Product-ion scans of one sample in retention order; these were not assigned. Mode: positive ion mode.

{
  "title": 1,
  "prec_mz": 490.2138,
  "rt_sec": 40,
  "productMz": [129.064, 129.100, 152.054, 159.087, 171.074, 203.101, 217.081, 223.106, 251.156, 273.132],
  "int": [14.4, 22.8, 20.9, 15.3, 14.2, 100.0, 43.7, 14.0, 13.7, 17.6]
}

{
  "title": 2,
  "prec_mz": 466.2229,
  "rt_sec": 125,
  "productMz": [130.052, 132.082, 146.060, 147.062, 171.093, 188.070, 189.073, 205.097, 241.111, 449.191],
  "int": [20.7, 12.4, 24.6, 16.3, 11.4, 100.0, 27.2, 34.5, 12.7, 13.5]
}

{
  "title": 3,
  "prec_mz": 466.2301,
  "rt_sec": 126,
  "productMz": [83.066, 93.878, 129.099, 144.082, 146.059, 159.100, 166.091, 188.068, 189.073, 223.001],
  "int": [9.5, 10.9, 11.4, 8.8, 12.6, 9.1, 10.5, 100.0, 15.7, 8.8]
}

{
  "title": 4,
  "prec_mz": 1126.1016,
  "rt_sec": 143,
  "productMz": [159.092, 188.070, 189.074, 205.095, 206.098, 279.134, 511.100, 921.994, 923.007, 951.800],
  "int": [12.9, 98.2, 19.3, 100.0, 27.5, 16.9, 13.0, 16.9, 19.9, 13.3]
}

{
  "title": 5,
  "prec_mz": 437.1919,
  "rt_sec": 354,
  "productMz": [119.083, 146.937, 175.144, 191.065, 228.964, 251.160, 252.091, 273.123, 428.979, 437.193],
  "int": [18.9, 14.6, 12.1, 12.7, 12.3, 12.3, 13.1, 12.3, 11.7, 100.0]
}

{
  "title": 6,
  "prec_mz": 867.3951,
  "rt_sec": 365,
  "productMz": [74.908, 99.043, 237.052, 437.194, 438.194, 438.229, 439.207, 453.183, 454.179, 637.020],
  "int": [10.3, 7.9, 9.3, 100.0, 28.5, 14.2, 10.9, 46.7, 19.3, 8.1]
}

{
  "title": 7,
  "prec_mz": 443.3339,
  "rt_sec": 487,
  "productMz": [81.069, 144.916, 148.969, 183.145, 201.800, 283.253, 311.281, 354.283, 426.362, 443.329],
  "int": [13.9, 11.1, 9.8, 12.1, 13.0, 10.4, 10.7, 11.1, 9.1, 100.0]
}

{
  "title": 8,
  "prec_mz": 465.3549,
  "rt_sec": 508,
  "productMz": [84.080, 102.087, 134.859, 311.296, 334.275, 353.229, 356.063, 368.350, 459.671, 465.356],
  "int": [3.4, 3.9, 3.4, 3.4, 3.6, 14.2, 3.4, 5.5, 3.5, 100.0]
}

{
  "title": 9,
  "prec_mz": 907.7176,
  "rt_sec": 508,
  "productMz": [57.021, 135.004, 138.052, 211.028, 375.147, 465.354, 466.206, 466.358, 467.376, 468.781],
  "int": [7.3, 8.9, 7.8, 7.6, 7.1, 100.0, 7.9, 30.9, 11.9, 7.1]
}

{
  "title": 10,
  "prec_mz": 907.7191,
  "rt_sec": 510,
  "productMz": [162.073, 175.150, 242.278, 284.052, 329.115, 353.275, 465.357, 466.355, 754.557, 788.525],
  "int": [11.6, 15.7, 12.2, 12.2, 11.2, 15.5, 100.0, 53.0, 12.2, 12.2]
}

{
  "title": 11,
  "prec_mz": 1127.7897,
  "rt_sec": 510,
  "productMz": [238.871, 353.217, 377.668, 463.326, 465.350, 465.432, 466.356, 481.125, 685.436, 1124.647],
  "int": [8.0, 8.1, 8.0, 8.5, 100.0, 8.8, 22.1, 11.5, 11.5, 10.9]
}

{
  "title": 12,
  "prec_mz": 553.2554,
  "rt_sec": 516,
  "productMz": [115.038, 137.061, 153.124, 188.093, 197.106, 240.108, 325.232, 340.357, 551.023, 553.256],
  "int": [6.0, 8.7, 6.0, 6.2, 6.1, 6.6, 7.0, 6.7, 6.1, 100.0]
}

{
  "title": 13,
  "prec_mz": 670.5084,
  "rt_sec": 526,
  "productMz": [79.053, 87.046, 164.007, 169.089, 191.080, 237.117, 239.240, 282.922, 283.262, 284.265],
  "int": [13.2, 13.2, 15.0, 13.6, 12.6, 14.6, 20.0, 13.2, 100.0, 26.0]
}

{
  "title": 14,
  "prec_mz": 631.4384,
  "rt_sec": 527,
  "productMz": [175.129, 182.132, 201.924, 244.126, 260.304, 271.226, 283.259, 362.294, 491.010, 631.438],
  "int": [9.5, 7.7, 6.9, 7.5, 7.9, 10.9, 8.6, 7.6, 6.9, 100.0]
}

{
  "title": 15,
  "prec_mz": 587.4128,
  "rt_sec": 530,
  "productMz": [89.971, 103.038, 186.084, 202.937, 284.271, 285.264, 444.434, 556.534, 585.860, 587.415],
  "int": [7.7, 7.1, 7.5, 7.3, 8.3, 7.5, 7.3, 7.1, 9.6, 100.0]
}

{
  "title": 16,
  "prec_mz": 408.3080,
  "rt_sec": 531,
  "productMz": [94.028, 108.043, 136.074, 150.089, 164.104, 179.121, 250.177, 251.178, 266.173, 323.167],
  "int": [18.1, 15.0, 15.8, 28.3, 22.5, 20.5, 100.0, 19.6, 20.1, 13.8]
}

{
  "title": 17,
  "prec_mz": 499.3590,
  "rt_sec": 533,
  "productMz": [107.962, 176.078, 184.890, 202.105, 209.149, 284.261, 285.270, 315.081, 328.031, 499.361],
  "int": [7.8, 6.8, 7.5, 8.7, 8.0, 7.6, 7.1, 6.7, 9.2, 100.0]
}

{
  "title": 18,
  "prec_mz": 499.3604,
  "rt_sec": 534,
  "productMz": [169.084, 213.071, 237.120, 264.800, 265.020, 408.271, 415.371, 445.298, 457.300, 499.361],
  "int": [6.0, 7.4, 6.1, 7.8, 6.8, 7.2, 6.7, 8.8, 6.2, 100.0]
}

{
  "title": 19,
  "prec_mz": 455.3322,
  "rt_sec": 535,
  "productMz": [85.065, 161.014, 174.081, 183.000, 197.148, 240.160, 263.189, 290.691, 394.748, 455.333],
  "int": [8.7, 7.7, 7.6, 7.8, 8.6, 8.3, 8.6, 7.4, 8.6, 100.0]
}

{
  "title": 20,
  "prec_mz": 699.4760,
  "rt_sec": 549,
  "productMz": [186.124, 325.274, 339.286, 364.260, 378.273, 381.297, 448.283, 561.517, 562.527, 699.475],
  "int": [26.5, 100.0, 58.4, 21.6, 21.0, 23.2, 22.8, 34.3, 20.0, 30.3]
}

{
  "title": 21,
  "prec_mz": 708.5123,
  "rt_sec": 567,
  "productMz": [313.275, 495.261, 551.331, 552.331, 565.525, 607.390, 608.391, 609.389, 663.449, 664.452],
  "int": [54.0, 31.3, 77.7, 37.0, 34.7, 100.0, 26.9, 28.7, 72.4, 28.1]
}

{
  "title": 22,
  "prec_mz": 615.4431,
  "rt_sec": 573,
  "productMz": [126.052, 135.000, 165.065, 223.131, 250.088, 395.277, 543.271, 612.721, 613.425, 615.441],
  "int": [8.2, 8.2, 7.7, 7.9, 9.4, 7.9, 10.5, 8.7, 7.2, 100.0]
}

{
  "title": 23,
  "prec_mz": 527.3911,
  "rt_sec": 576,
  "productMz": [108.090, 123.113, 189.090, 239.178, 290.823, 305.090, 460.702, 516.901, 525.296, 527.390],
  "int": [3.8, 4.0, 4.1, 3.6, 3.5, 4.1, 3.8, 3.6, 5.2, 100.0]
}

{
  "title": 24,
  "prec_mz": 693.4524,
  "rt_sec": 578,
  "productMz": [88.050, 164.005, 184.072, 505.348, 551.511, 552.328, 605.551, 691.207, 691.441, 693.454],
  "int": [12.6, 16.9, 27.4, 22.8, 12.8, 12.8, 12.6, 12.8, 24.8, 100.0]
}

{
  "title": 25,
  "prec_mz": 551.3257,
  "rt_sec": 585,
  "productMz": [133.085, 144.082, 245.224, 261.997, 267.977, 269.147, 284.812, 549.433, 549.489, 551.326],
  "int": [9.0, 9.2, 9.5, 11.0, 9.0, 8.7, 9.2, 9.9, 13.7, 100.0]
}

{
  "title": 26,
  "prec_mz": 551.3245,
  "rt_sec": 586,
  "productMz": [103.018, 245.227, 249.149, 251.183, 288.270, 359.149, 381.314, 530.344, 542.948, 551.327],
  "int": [13.2, 12.3, 14.3, 12.7, 13.0, 13.8, 13.0, 12.1, 13.2, 100.0]
}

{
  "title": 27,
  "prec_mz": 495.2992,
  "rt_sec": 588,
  "productMz": [132.104, 134.024, 176.066, 184.901, 251.045, 293.048, 311.138, 381.810, 479.577, 495.299],
  "int": [10.7, 7.7, 9.5, 9.1, 8.8, 9.5, 8.5, 7.9, 8.3, 100.0]
}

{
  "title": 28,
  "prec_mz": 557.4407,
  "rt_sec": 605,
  "productMz": [87.051, 124.083, 134.998, 179.103, 390.946, 401.212, 457.276, 511.141, 513.345, 557.439],
  "int": [13.6, 16.4, 22.6, 17.1, 14.8, 16.2, 19.3, 13.8, 14.3, 100.0]
}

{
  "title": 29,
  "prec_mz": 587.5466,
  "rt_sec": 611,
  "productMz": [101.062, 154.081, 187.075, 235.153, 251.158, 319.142, 454.028, 585.424, 585.477, 587.547],
  "int": [18.0, 12.5, 12.1, 14.0, 12.8, 13.0, 12.3, 14.0, 14.7, 100.0]
}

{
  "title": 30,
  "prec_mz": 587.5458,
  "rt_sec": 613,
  "productMz": [135.043, 184.893, 190.895, 260.955, 281.295, 321.145, 326.988, 328.806, 354.264, 587.548],
  "int": [17.9, 15.0, 13.8, 13.1, 13.1, 13.6, 14.1, 20.2, 13.6, 100.0]
}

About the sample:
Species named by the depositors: Homo sapiens
MS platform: maXis
Preparation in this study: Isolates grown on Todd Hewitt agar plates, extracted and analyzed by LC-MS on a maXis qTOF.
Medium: Todd Hewitt agar
Material: clinical isolate from cystic fibrosis patient
Data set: CF Strains Todd Hewitt Agar
